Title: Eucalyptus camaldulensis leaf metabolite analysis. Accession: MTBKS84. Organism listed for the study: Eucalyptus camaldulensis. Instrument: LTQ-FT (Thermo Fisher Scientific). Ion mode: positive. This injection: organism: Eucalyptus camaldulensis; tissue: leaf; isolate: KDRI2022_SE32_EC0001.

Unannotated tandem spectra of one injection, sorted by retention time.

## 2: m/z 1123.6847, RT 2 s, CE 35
add_peak(1065.5903, 100)
add_peak(1105.6465, 24)
add_peak(994.5906, 7)
add_peak(1037.6274, 4)
add_peak(1095.6475, 4)
add_peak(1066.6172, 4)
add_peak(863.4921, 2)

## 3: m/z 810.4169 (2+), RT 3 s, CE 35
add_peak(736.5795, 100)
add_peak(680.0507, 50)
add_peak(1164.5229, 16)
add_peak(666.0476, 14)
add_peak(787.8863, 10)
add_peak(788.5373, 9)
add_peak(1165.5533, 9)
add_peak(1065.4896, 8)
add_peak(722.3904, 8)
add_peak(793.1923, 8)
add_peak(737.4594, 8)
add_peak(1221.5695, 7)
add_peak(723.0274, 6)
add_peak(727.6618, 5)
add_peak(681.0142, 5)
add_peak(1222.6366, 4)
add_peak(1066.5684, 4)
add_peak(994.4695, 4)

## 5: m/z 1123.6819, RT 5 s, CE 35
add_peak(1065.6265, 100)
add_peak(1105.6763, 25)
add_peak(994.5823, 8)
add_peak(1037.6271, 4)
add_peak(1066.5951, 3)
add_peak(1095.6530, 3)
add_peak(863.3988, 2)

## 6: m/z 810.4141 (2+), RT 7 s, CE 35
add_peak(736.3757, 100)
add_peak(737.0031, 70)
add_peak(679.8663, 59)
add_peak(680.5320, 38)
add_peak(1164.5557, 29)
add_peak(666.0932, 24)
add_peak(722.6314, 20)
add_peak(787.8641, 17)
add_peak(1165.6110, 16)
add_peak(793.1957, 14)
add_peak(1065.4702, 14)
add_peak(788.6467, 12)
add_peak(1221.5471, 12)
add_peak(727.7038, 8)
add_peak(1222.5530, 7)
add_peak(994.3972, 7)
add_peak(794.0638, 6)
add_peak(801.7372, 6)

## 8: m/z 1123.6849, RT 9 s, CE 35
add_peak(1065.6152, 100)
add_peak(1105.6757, 25)
add_peak(994.5480, 7)
add_peak(1037.6643, 4)
add_peak(1095.6553, 4)
add_peak(1066.6897, 3)
add_peak(863.5134, 2)

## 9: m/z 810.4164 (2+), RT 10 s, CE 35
add_peak(736.3902, 100)
add_peak(737.0243, 79)
add_peak(679.8604, 57)
add_peak(680.4845, 38)
add_peak(788.1406, 31)
add_peak(1164.5098, 28)
add_peak(1165.5848, 15)
add_peak(723.0652, 14)
add_peak(665.8627, 13)
add_peak(793.6229, 13)
add_peak(722.3848, 13)
add_peak(1221.6094, 12)
add_peak(1065.4775, 12)
add_peak(727.8201, 10)
add_peak(666.5386, 9)
add_peak(1222.6082, 7)
add_peak(1066.4673, 7)
add_peak(1166.5844, 6)

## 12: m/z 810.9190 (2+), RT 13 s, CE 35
add_peak(736.5889, 100)
add_peak(679.8922, 38)
add_peak(680.5285, 27)
add_peak(788.1093, 20)
add_peak(1164.5354, 20)
add_peak(666.0726, 14)
add_peak(793.5910, 10)
add_peak(722.3886, 10)
add_peak(1165.5742, 10)
add_peak(737.4805, 9)
add_peak(1065.5088, 8)
add_peak(1221.5571, 8)
add_peak(723.1264, 7)
add_peak(994.4705, 5)
add_peak(727.7004, 5)
add_peak(1066.5740, 5)
add_peak(1222.6279, 5)
add_peak(792.7925, 4)

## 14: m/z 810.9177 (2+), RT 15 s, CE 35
add_peak(736.3724, 100)
add_peak(737.0157, 72)
add_peak(679.8248, 48)
add_peak(680.4636, 43)
add_peak(666.1786, 26)
add_peak(1164.5679, 26)
add_peak(722.5887, 17)
add_peak(787.8877, 16)
add_peak(1165.6011, 16)
add_peak(788.5583, 15)
add_peak(1221.5077, 12)
add_peak(1065.5029, 11)
add_peak(793.2021, 10)
add_peak(1222.5304, 8)
add_peak(1066.5437, 7)
add_peak(994.5079, 7)
add_peak(727.6421, 6)
add_peak(801.6866, 5)

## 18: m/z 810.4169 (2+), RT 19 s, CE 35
add_peak(736.6033, 100)
add_peak(679.8165, 26)
add_peak(680.4783, 25)
add_peak(788.1231, 17)
add_peak(666.1024, 15)
add_peak(722.6514, 15)
add_peak(1164.5565, 15)
add_peak(737.4505, 8)
add_peak(1165.5645, 8)
add_peak(1065.4772, 7)
add_peak(793.1888, 7)
add_peak(727.7532, 6)
add_peak(1221.5955, 6)
add_peak(1222.5840, 5)
add_peak(801.6892, 5)
add_peak(994.4742, 4)
add_peak(1066.4512, 4)
add_peak(794.0808, 3)

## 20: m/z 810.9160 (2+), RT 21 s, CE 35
add_peak(736.5926, 100)
add_peak(680.0773, 49)
add_peak(1164.5427, 16)
add_peak(788.0911, 16)
add_peak(722.6674, 16)
add_peak(1165.5719, 12)
add_peak(737.4630, 9)
add_peak(1221.5500, 8)
add_peak(665.8912, 8)
add_peak(1065.4487, 7)
add_peak(666.6161, 6)
add_peak(727.7707, 6)
add_peak(793.2051, 6)
add_peak(1222.6221, 5)
add_peak(681.0174, 4)
add_peak(1066.4963, 4)
add_peak(994.5293, 3)
add_peak(794.0397, 3)

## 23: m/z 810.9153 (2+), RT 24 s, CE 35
add_peak(736.5920, 100)
add_peak(679.8672, 31)
add_peak(680.5117, 25)
add_peak(788.1063, 20)
add_peak(1164.5149, 18)
add_peak(666.0755, 16)
add_peak(722.6378, 15)
add_peak(737.4224, 12)
add_peak(1165.5809, 10)
add_peak(793.6733, 9)
add_peak(1065.4841, 8)
add_peak(1221.6010, 7)
add_peak(1222.5986, 5)
add_peak(727.7421, 5)
add_peak(1066.4805, 4)
add_peak(792.8007, 3)
add_peak(994.5441, 3)
add_peak(801.6119, 3)

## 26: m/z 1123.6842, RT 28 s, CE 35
add_peak(1065.6169, 100)
add_peak(1105.6487, 26)
add_peak(994.5928, 8)
add_peak(1066.7111, 4)
add_peak(1037.6331, 4)
add_peak(1095.6671, 3)
add_peak(863.4580, 3)

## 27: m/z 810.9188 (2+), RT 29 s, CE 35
add_peak(736.5848, 100)
add_peak(679.8401, 39)
add_peak(680.5971, 22)
add_peak(788.1072, 19)
add_peak(1164.5452, 18)
add_peak(666.0872, 16)
add_peak(722.6229, 16)
add_peak(1165.5735, 10)
add_peak(737.4570, 10)
add_peak(793.2426, 9)
add_peak(1221.6125, 8)
add_peak(1065.4830, 7)
add_peak(727.7295, 6)
add_peak(1066.4690, 4)
add_peak(1222.6310, 4)
add_peak(994.5044, 4)
add_peak(308.2311, 4)
add_peak(801.6393, 4)

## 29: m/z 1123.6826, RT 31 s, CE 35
add_peak(1065.6111, 100)
add_peak(1105.6740, 25)
add_peak(994.5834, 7)
add_peak(1095.6395, 4)
add_peak(1037.6412, 4)
add_peak(1066.6934, 3)
add_peak(863.5084, 2)

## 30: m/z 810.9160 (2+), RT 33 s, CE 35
add_peak(736.3719, 100)
add_peak(737.0147, 66)
add_peak(679.8401, 42)
add_peak(680.4435, 40)
add_peak(1164.5120, 23)
add_peak(722.7167, 21)
add_peak(666.1335, 21)
add_peak(787.8676, 18)
add_peak(1165.6130, 15)
add_peak(788.6177, 14)
add_peak(793.2100, 12)
add_peak(1065.5171, 11)
add_peak(1221.5487, 11)
add_peak(801.6805, 7)
add_peak(1066.4982, 7)
add_peak(994.4633, 6)
add_peak(793.9841, 6)
add_peak(1222.5771, 6)

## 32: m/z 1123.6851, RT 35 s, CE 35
add_peak(1065.6389, 100)
add_peak(1105.6523, 25)
add_peak(994.5696, 7)
add_peak(1066.6887, 5)
add_peak(1037.7122, 4)
add_peak(1095.6429, 4)
add_peak(863.5143, 2)

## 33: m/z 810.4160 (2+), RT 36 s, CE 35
add_peak(736.5661, 100)
add_peak(680.0536, 45)
add_peak(666.0476, 17)
add_peak(1164.4631, 13)
add_peak(737.4193, 12)
add_peak(787.9363, 11)
add_peak(1165.5026, 7)
add_peak(1221.5710, 7)
add_peak(723.0306, 7)
add_peak(722.3723, 7)
add_peak(1065.5363, 6)
add_peak(793.6584, 6)
add_peak(788.6528, 5)
add_peak(1222.5858, 5)
add_peak(681.0375, 4)
add_peak(793.0079, 4)
add_peak(994.4567, 4)
add_peak(801.6172, 3)

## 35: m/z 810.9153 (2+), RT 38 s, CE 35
add_peak(736.3928, 100)
add_peak(737.0002, 64)
add_peak(679.8516, 50)
add_peak(680.5031, 35)
add_peak(788.1546, 26)
add_peak(1164.5287, 26)
add_peak(666.1046, 21)
add_peak(1165.5814, 15)
add_peak(722.4575, 13)
add_peak(793.2447, 12)
add_peak(1065.5005, 11)
add_peak(1221.5659, 10)
add_peak(723.0965, 10)
add_peak(727.6638, 7)
add_peak(1222.6001, 7)
add_peak(994.4805, 6)
add_peak(801.6671, 5)
add_peak(1066.5186, 5)

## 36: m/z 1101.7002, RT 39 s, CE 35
add_peak(665.2895, 100)
add_peak(647.3833, 26)
add_peak(1083.5890, 23)
add_peak(1043.4873, 20)
add_peak(485.3363, 15)
add_peak(607.2969, 10)
add_peak(891.3794, 6)
add_peak(892.3989, 6)
add_peak(486.3744, 5)
add_peak(988.4711, 4)
add_peak(339.3078, 4)
add_peak(504.2846, 4)
add_peak(1073.5469, 4)
add_peak(514.2932, 4)
add_peak(632.5459, 3)
add_peak(598.3892, 3)
add_peak(875.3365, 3)
add_peak(745.3792, 3)

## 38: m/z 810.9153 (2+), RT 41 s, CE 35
add_peak(736.5899, 100)
add_peak(680.0572, 55)
add_peak(788.1166, 18)
add_peak(1164.5563, 16)
add_peak(722.6249, 14)
add_peak(666.1171, 13)
add_peak(1165.5854, 10)
add_peak(737.4456, 8)
add_peak(793.5566, 8)
add_peak(1065.5039, 7)
add_peak(1221.5052, 6)
add_peak(680.9437, 5)
add_peak(1222.6549, 5)
add_peak(727.7797, 5)
add_peak(1066.5042, 5)
add_peak(994.4485, 4)
add_peak(792.8811, 4)
add_peak(801.6303, 3)

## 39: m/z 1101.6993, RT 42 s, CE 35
add_peak(665.3730, 100)
add_peak(1083.5985, 27)
add_peak(647.4329, 26)
add_peak(485.2971, 19)
add_peak(1043.3097, 15)
add_peak(486.2570, 11)
add_peak(607.3071, 11)
add_peak(339.2495, 8)
add_peak(891.3151, 8)
add_peak(504.2116, 6)
add_peak(514.3735, 6)
add_peak(892.3887, 4)
add_peak(632.3414, 4)
add_peak(598.4849, 4)
add_peak(391.2593, 3)
add_peak(988.6580, 3)
add_peak(744.9381, 3)
add_peak(970.2611, 2)

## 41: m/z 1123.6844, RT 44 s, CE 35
add_peak(1065.6086, 100)
add_peak(1105.6808, 25)
add_peak(994.5554, 7)
add_peak(1066.6873, 5)
add_peak(1095.6265, 4)
add_peak(1037.6045, 3)
add_peak(863.5051, 2)
add_peak(898.6709, 2)

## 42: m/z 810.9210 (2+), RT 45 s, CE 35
add_peak(736.5635, 100)
add_peak(680.0590, 59)
add_peak(1164.5598, 18)
add_peak(666.1131, 16)
add_peak(737.4288, 15)
add_peak(787.8968, 13)
add_peak(1221.6538, 11)
add_peak(722.4601, 10)
add_peak(1165.5642, 10)
add_peak(723.1706, 9)
add_peak(788.6167, 8)
add_peak(793.4705, 8)
add_peak(727.7793, 7)
add_peak(1065.4553, 6)
add_peak(681.0248, 5)
add_peak(1222.6851, 4)
add_peak(308.2276, 4)
add_peak(801.6343, 4)

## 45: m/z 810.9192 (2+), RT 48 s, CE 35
add_peak(736.5964, 100)
add_peak(679.8900, 33)
add_peak(680.5444, 26)
add_peak(788.1407, 17)
add_peak(1164.5249, 17)
add_peak(722.6769, 13)
add_peak(1165.5781, 10)
add_peak(737.4641, 9)
add_peak(793.5679, 9)
add_peak(665.8599, 8)
add_peak(1065.4940, 8)
add_peak(1221.6309, 8)
add_peak(666.5388, 6)
add_peak(1066.5198, 5)
add_peak(727.7040, 5)
add_peak(994.4417, 4)
add_peak(1222.6082, 4)
add_peak(801.8063, 3)

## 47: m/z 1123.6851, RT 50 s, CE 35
add_peak(1065.6118, 100)
add_peak(1105.6489, 25)
add_peak(994.5438, 8)
add_peak(1037.6324, 4)
add_peak(1095.6611, 3)
add_peak(1066.6777, 3)
add_peak(863.4478, 3)

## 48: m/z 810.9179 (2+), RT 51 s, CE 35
add_peak(736.6188, 100)
add_peak(680.0739, 53)
add_peak(788.1216, 19)
add_peak(1164.5365, 16)
add_peak(666.0680, 15)
add_peak(722.6637, 15)
add_peak(1165.5685, 10)
add_peak(793.2220, 9)
add_peak(737.4503, 8)
add_peak(1221.5325, 7)
add_peak(1065.4684, 7)
add_peak(727.7236, 5)
add_peak(994.4272, 4)
add_peak(1222.6200, 4)
add_peak(680.9617, 4)
add_peak(1066.4829, 4)
add_peak(794.0128, 3)
add_peak(801.7447, 3)

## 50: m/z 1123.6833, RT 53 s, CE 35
add_peak(1065.6398, 100)
add_peak(1105.6564, 24)
add_peak(994.5513, 8)
add_peak(1037.6090, 4)
add_peak(1095.6511, 4)
add_peak(1066.6248, 3)
add_peak(863.4774, 2)

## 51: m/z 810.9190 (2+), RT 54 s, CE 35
add_peak(736.5942, 100)
add_peak(679.8665, 33)
add_peak(680.4980, 24)
add_peak(788.1349, 18)
add_peak(1164.5410, 16)
add_peak(722.7579, 15)
add_peak(737.4526, 10)
add_peak(1165.5692, 10)
add_peak(1065.5088, 9)
add_peak(665.8932, 9)
add_peak(666.5247, 8)
add_peak(793.2427, 8)
add_peak(1221.6370, 7)
add_peak(994.4709, 5)
add_peak(1066.5986, 4)
add_peak(727.9139, 4)
add_peak(1222.6595, 4)
add_peak(801.6575, 4)

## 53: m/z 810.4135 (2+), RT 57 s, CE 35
add_peak(736.6155, 100)
add_peak(680.0678, 47)
add_peak(1164.5251, 16)
add_peak(666.1103, 12)
add_peak(722.6479, 12)
add_peak(787.8710, 10)
add_peak(1165.5726, 9)
add_peak(788.5829, 8)
add_peak(737.4306, 8)
add_peak(1221.6162, 8)
add_peak(1065.4838, 7)
add_peak(793.5782, 6)
add_peak(727.7317, 6)
add_peak(1222.6277, 5)
add_peak(681.0042, 5)
add_peak(1066.5284, 4)
add_peak(801.6672, 3)
add_peak(994.4052, 3)

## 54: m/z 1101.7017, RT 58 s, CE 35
add_peak(665.3348, 100)
add_peak(647.3693, 29)
add_peak(1083.6582, 24)
add_peak(1043.4785, 19)
add_peak(485.3441, 18)
add_peak(607.1940, 10)
add_peak(486.2704, 9)
add_peak(891.3696, 9)
add_peak(892.3743, 7)
add_peak(339.1358, 7)
add_peak(598.3285, 5)
add_peak(970.3915, 4)
add_peak(778.5051, 4)
add_peak(745.5308, 4)
add_peak(504.1724, 3)
add_peak(1073.6858, 3)
add_peak(834.2126, 3)
add_peak(632.5366, 3)

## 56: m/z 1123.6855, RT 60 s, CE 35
add_peak(1065.6586, 100)
add_peak(1105.6560, 24)
add_peak(994.6013, 8)
add_peak(1037.6213, 4)
add_peak(1066.6453, 4)
add_peak(1095.5947, 3)
add_peak(863.5645, 2)

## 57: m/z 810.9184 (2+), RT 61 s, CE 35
add_peak(736.3627, 100)
add_peak(737.0082, 77)
add_peak(679.8354, 55)
add_peak(680.4788, 38)
add_peak(1164.5111, 27)
add_peak(666.0491, 23)
add_peak(722.6273, 22)
add_peak(787.8309, 18)
add_peak(1165.5730, 17)
add_peak(788.6551, 15)
add_peak(1065.4749, 15)
add_peak(793.2678, 15)
add_peak(1221.5649, 12)
add_peak(727.6924, 10)
add_peak(1222.5525, 8)
add_peak(1066.5144, 6)
add_peak(994.5104, 6)
add_peak(801.6440, 6)

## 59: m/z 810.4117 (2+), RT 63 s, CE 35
add_peak(736.5726, 100)
add_peak(680.0779, 51)
add_peak(1164.5422, 16)
add_peak(722.6412, 13)
add_peak(666.0751, 12)
add_peak(787.8974, 11)
add_peak(788.5679, 10)
add_peak(1165.5728, 9)
add_peak(1065.5109, 8)
add_peak(793.1913, 8)
add_peak(737.4612, 8)
add_peak(1221.5597, 7)
add_peak(727.7308, 5)
add_peak(994.4397, 5)
add_peak(681.0124, 5)
add_peak(1222.5798, 4)
add_peak(1066.5166, 4)
add_peak(801.7089, 4)

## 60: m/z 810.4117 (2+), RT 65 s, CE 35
add_peak(736.5410, 100)
add_peak(680.0308, 75)
add_peak(1164.4694, 22)
add_peak(665.9921, 19)
add_peak(722.5919, 14)
add_peak(727.7358, 13)
add_peak(793.0853, 13)
add_peak(1065.4341, 12)
add_peak(1165.6465, 10)
add_peak(1221.5953, 9)
add_peak(787.8058, 9)
add_peak(788.4638, 8)
add_peak(1222.6327, 5)
add_peak(456.2097, 4)
add_peak(994.4998, 4)
add_peak(1066.5656, 4)
add_peak(681.5813, 4)
add_peak(764.3911, 3)

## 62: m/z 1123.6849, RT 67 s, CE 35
add_peak(1065.6251, 100)
add_peak(1105.6534, 24)
add_peak(994.6064, 7)
add_peak(1037.6211, 4)
add_peak(1066.6228, 4)
add_peak(1095.6631, 3)
add_peak(863.6154, 2)
add_peak(898.5645, 2)

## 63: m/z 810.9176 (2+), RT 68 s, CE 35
add_peak(736.5921, 100)
add_peak(679.8120, 31)
add_peak(680.4863, 25)
add_peak(788.1296, 20)
add_peak(1164.5227, 18)
add_peak(666.0898, 15)
add_peak(722.6678, 14)
add_peak(1165.5691, 10)
add_peak(737.4782, 9)
add_peak(1221.5791, 8)
add_peak(1065.4747, 8)
add_peak(994.4601, 5)
add_peak(1222.5559, 5)
add_peak(793.4547, 4)
add_peak(727.7180, 4)
add_peak(1066.5293, 4)
add_peak(801.7277, 3)
add_peak(794.0636, 3)

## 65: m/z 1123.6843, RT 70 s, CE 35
add_peak(1065.6040, 100)
add_peak(1105.6617, 25)
add_peak(994.6193, 8)
add_peak(1037.6400, 4)
add_peak(1066.6523, 3)
add_peak(1095.6288, 3)
add_peak(863.5093, 2)

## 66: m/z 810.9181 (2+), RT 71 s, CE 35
add_peak(736.6346, 100)
add_peak(680.0703, 49)
add_peak(788.1282, 17)
add_peak(666.1210, 16)
add_peak(1164.5195, 15)
add_peak(722.3960, 10)
add_peak(1165.5442, 9)
add_peak(737.4580, 8)
add_peak(793.2249, 7)
add_peak(723.0880, 7)
add_peak(1221.5409, 6)
add_peak(1065.5601, 6)
add_peak(1222.5413, 5)
add_peak(680.9897, 5)
add_peak(1066.5385, 4)
add_peak(727.6666, 4)
add_peak(994.4830, 4)
add_peak(794.0296, 3)

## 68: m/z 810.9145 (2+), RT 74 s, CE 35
add_peak(736.5750, 100)
add_peak(679.8583, 34)
add_peak(680.5124, 25)
add_peak(788.1938, 18)
add_peak(1164.5919, 17)
add_peak(722.6667, 15)
add_peak(737.4233, 12)
add_peak(1165.5582, 10)
add_peak(665.9041, 10)
add_peak(1221.5458, 8)
add_peak(793.1964, 8)
add_peak(1065.4716, 7)
add_peak(666.6140, 7)
add_peak(728.0927, 5)
add_peak(801.6585, 4)
add_peak(793.9985, 4)
add_peak(1222.6406, 4)
add_peak(1066.4387, 4)

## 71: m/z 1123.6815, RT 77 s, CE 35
add_peak(1065.6200, 100)
add_peak(1105.6516, 22)
add_peak(994.5918, 7)
add_peak(1037.6165, 4)
add_peak(1066.6296, 3)
add_peak(1095.6575, 3)
add_peak(863.5094, 2)

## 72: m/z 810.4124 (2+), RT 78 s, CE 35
add_peak(736.6041, 100)
add_peak(679.8599, 29)
add_peak(680.5024, 24)
add_peak(666.0945, 16)
add_peak(1164.5298, 16)
add_peak(722.6698, 15)
add_peak(737.4782, 10)
add_peak(787.9042, 10)
add_peak(788.6137, 9)
add_peak(1165.5424, 9)
add_peak(1065.5610, 8)
add_peak(793.1562, 7)
add_peak(1221.5458, 7)
add_peak(1222.6091, 5)
add_peak(801.6721, 5)
add_peak(794.1054, 4)
add_peak(727.6896, 4)
add_peak(1066.5693, 4)

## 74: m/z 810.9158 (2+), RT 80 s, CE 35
add_peak(736.5757, 100)
add_peak(680.0644, 55)
add_peak(788.1574, 19)
add_peak(1164.5521, 17)
add_peak(722.5985, 13)
add_peak(737.4689, 11)
add_peak(665.8539, 10)
add_peak(1165.5377, 9)
add_peak(1065.4692, 8)
add_peak(666.4721, 8)
add_peak(1221.5656, 7)
add_peak(793.6512, 7)
add_peak(680.9204, 6)
add_peak(1222.5734, 5)
add_peak(994.4487, 5)
add_peak(801.6349, 4)
add_peak(727.6547, 4)
add_peak(1066.5315, 4)

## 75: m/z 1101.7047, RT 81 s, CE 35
add_peak(665.3466, 100)
add_peak(647.3867, 25)
add_peak(485.3237, 22)
add_peak(1083.5691, 20)
add_peak(1043.4521, 18)
add_peak(607.3710, 8)
add_peak(892.4473, 8)
add_peak(486.2551, 6)
add_peak(339.0030, 5)
add_peak(504.2712, 5)
add_peak(632.3835, 4)
add_peak(745.3861, 4)
add_peak(891.2587, 3)
add_peak(970.5284, 3)
add_peak(514.2887, 3)
add_peak(535.5212, 3)
add_peak(833.5011, 2)
add_peak(619.4266, 2)

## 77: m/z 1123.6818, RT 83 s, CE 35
add_peak(1065.6345, 100)
add_peak(1105.6482, 24)
add_peak(994.5879, 8)
add_peak(1037.6720, 4)
add_peak(1066.7004, 4)
add_peak(1095.6549, 4)
add_peak(863.3948, 3)

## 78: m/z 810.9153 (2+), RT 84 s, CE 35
add_peak(736.3774, 100)
add_peak(680.0604, 83)
add_peak(737.0199, 72)
add_peak(1164.5746, 29)
add_peak(722.6008, 23)
add_peak(666.0485, 22)
add_peak(1165.5764, 15)
add_peak(788.5149, 14)
add_peak(787.8682, 14)
add_peak(793.1876, 14)
add_peak(1065.4388, 13)
add_peak(1221.5930, 10)
add_peak(727.6942, 10)
add_peak(680.9627, 7)
add_peak(994.4260, 7)
add_peak(1066.5110, 6)
add_peak(1222.5706, 6)
add_peak(794.0336, 5)

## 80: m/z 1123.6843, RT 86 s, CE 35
add_peak(1065.5959, 100)
add_peak(1105.6617, 25)
add_peak(994.5869, 8)
add_peak(1037.6636, 4)
add_peak(1095.6692, 4)
add_peak(1066.7036, 4)
add_peak(863.4707, 3)

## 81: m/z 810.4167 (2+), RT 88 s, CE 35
add_peak(736.5689, 100)
add_peak(680.0808, 51)
add_peak(788.0997, 18)
add_peak(1164.5415, 16)
add_peak(666.0534, 16)
add_peak(722.6118, 16)
add_peak(1165.5898, 10)
add_peak(793.1145, 8)
add_peak(737.4411, 8)
add_peak(1065.4932, 7)
add_peak(1221.5878, 7)
add_peak(727.6675, 6)
add_peak(1222.5557, 5)
add_peak(793.9519, 5)
add_peak(1066.5109, 4)
add_peak(681.0060, 4)
add_peak(994.5069, 4)
add_peak(801.7176, 3)

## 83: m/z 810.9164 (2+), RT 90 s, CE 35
add_peak(736.5910, 100)
add_peak(680.0882, 55)
add_peak(1164.5488, 17)
add_peak(788.1100, 16)
add_peak(666.0977, 14)
add_peak(1165.5803, 10)
add_peak(722.3787, 10)
add_peak(1065.4751, 7)
add_peak(737.4734, 7)
add_peak(723.1119, 7)
add_peak(1221.5884, 7)
add_peak(793.1934, 6)
add_peak(727.6987, 5)
add_peak(1066.5024, 5)
add_peak(680.9941, 4)
add_peak(1222.5911, 4)
add_peak(994.4350, 4)
add_peak(308.2941, 3)

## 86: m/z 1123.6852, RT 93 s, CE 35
add_peak(1065.6349, 100)
add_peak(1105.6244, 26)
add_peak(994.5953, 7)
add_peak(1037.5940, 4)
add_peak(1066.6780, 3)
add_peak(1095.6338, 3)
add_peak(863.4932, 2)

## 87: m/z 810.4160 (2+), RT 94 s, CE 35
add_peak(736.5705, 100)
add_peak(680.0562, 53)
add_peak(788.1165, 19)
add_peak(1164.5507, 18)
add_peak(666.1371, 16)
add_peak(722.6015, 12)
add_peak(737.4776, 10)
add_peak(1165.5791, 8)
add_peak(1065.5140, 8)
add_peak(1221.5481, 8)
add_peak(681.0488, 5)
add_peak(793.6207, 5)
add_peak(801.7062, 4)
add_peak(1222.6046, 4)
add_peak(1066.5244, 4)
add_peak(727.7847, 4)
add_peak(792.8042, 3)
add_peak(994.3774, 3)

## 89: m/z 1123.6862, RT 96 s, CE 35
add_peak(1065.6254, 100)
add_peak(1105.6810, 24)
add_peak(994.5496, 8)
add_peak(1037.5864, 4)
add_peak(1066.5995, 4)
add_peak(1095.7144, 3)
add_peak(863.3627, 3)

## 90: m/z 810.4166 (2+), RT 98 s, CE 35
add_peak(736.3646, 100)
add_peak(680.0521, 84)
add_peak(737.0324, 82)
add_peak(1164.5249, 26)
add_peak(666.0336, 25)
add_peak(722.6806, 24)
add_peak(788.5248, 23)
add_peak(1165.4532, 16)
add_peak(787.8748, 13)
add_peak(1065.5183, 13)
add_peak(680.9429, 12)
add_peak(1221.5891, 12)
add_peak(793.1298, 10)
add_peak(1066.5845, 8)
add_peak(994.4979, 7)
add_peak(728.0071, 7)
add_peak(801.7159, 6)
add_peak(1222.6465, 6)

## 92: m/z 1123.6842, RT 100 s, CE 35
add_peak(1065.5889, 100)
add_peak(1105.6497, 25)
add_peak(994.6202, 8)
add_peak(1066.6079, 4)
add_peak(1037.6161, 4)
add_peak(1095.6354, 4)

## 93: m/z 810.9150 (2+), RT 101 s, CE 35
add_peak(736.5598, 100)
add_peak(680.0693, 52)
add_peak(788.1717, 20)
add_peak(1164.5723, 19)
add_peak(722.7180, 17)
add_peak(1165.5392, 10)
add_peak(793.2059, 9)
add_peak(737.4226, 9)
add_peak(1221.5890, 8)
add_peak(665.8613, 8)
add_peak(1065.4980, 8)
add_peak(666.5542, 8)
add_peak(727.8126, 6)
add_peak(994.4685, 5)
add_peak(681.0394, 5)
add_peak(1222.5281, 5)
add_peak(1066.5295, 4)
add_peak(801.6461, 3)

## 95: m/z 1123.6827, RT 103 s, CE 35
add_peak(1065.6025, 100)
add_peak(1105.6719, 24)
add_peak(994.6207, 7)
add_peak(1037.6200, 4)
add_peak(1066.6559, 4)
add_peak(1095.6970, 4)
add_peak(863.4697, 2)

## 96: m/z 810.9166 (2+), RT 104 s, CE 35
add_peak(736.5900, 100)
add_peak(679.7925, 31)
add_peak(680.5153, 25)
add_peak(1164.5308, 17)
add_peak(722.6246, 12)
add_peak(1165.5205, 10)
add_peak(787.9061, 9)
add_peak(788.6356, 9)
add_peak(1065.4583, 9)
add_peak(737.4473, 8)
add_peak(665.8316, 8)
add_peak(1221.6040, 8)
add_peak(666.4688, 7)
add_peak(793.1723, 5)
add_peak(727.7668, 5)
add_peak(793.9102, 4)
add_peak(994.4954, 4)
add_peak(1222.6306, 4)

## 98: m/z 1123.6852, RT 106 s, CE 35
add_peak(1065.6180, 100)
add_peak(1105.6908, 24)
add_peak(994.6180, 8)
add_peak(1037.6573, 4)
add_peak(1066.7314, 4)
add_peak(1095.6606, 4)
add_peak(863.6121, 2)

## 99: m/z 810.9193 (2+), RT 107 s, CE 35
add_peak(736.6063, 100)
add_peak(679.8515, 34)
add_peak(680.4890, 22)
add_peak(666.0595, 16)
add_peak(1164.5210, 15)
add_peak(787.8930, 10)
add_peak(788.5407, 10)
add_peak(1165.5867, 8)
add_peak(1065.5020, 8)
add_peak(737.5323, 8)
add_peak(723.0631, 8)
add_peak(722.3914, 7)
add_peak(1221.5117, 7)
add_peak(793.4564, 7)
add_peak(727.9045, 5)
add_peak(801.6542, 5)
add_peak(994.3577, 4)
add_peak(1222.5654, 4)

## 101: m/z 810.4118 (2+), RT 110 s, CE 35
add_peak(736.5201, 100)
add_peak(680.0021, 58)
add_peak(1164.5284, 21)
add_peak(666.0097, 18)
add_peak(722.6060, 16)
add_peak(787.8437, 12)
add_peak(793.2000, 11)
add_peak(1221.5751, 10)
add_peak(1065.5020, 9)
add_peak(788.5211, 8)
add_peak(1165.6133, 7)
add_peak(727.7221, 6)
add_peak(994.4235, 5)
add_peak(1222.5946, 4)
add_peak(1066.6144, 3)
add_peak(308.2148, 3)
add_peak(1358.6556, 2)
add_peak(456.1946, 2)

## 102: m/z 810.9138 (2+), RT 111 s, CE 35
add_peak(736.5591, 100)
add_peak(680.0796, 52)
add_peak(1164.5358, 19)
add_peak(788.1518, 17)
add_peak(722.6612, 15)
add_peak(665.8824, 10)
add_peak(737.3930, 10)
add_peak(1165.5759, 9)
add_peak(1221.5583, 8)
add_peak(666.5908, 7)
add_peak(1065.4840, 7)
add_peak(793.1577, 7)
add_peak(680.9644, 6)
add_peak(727.7586, 6)
add_peak(801.6942, 5)
add_peak(994.4472, 5)
add_peak(1222.6404, 4)
add_peak(1066.5369, 4)
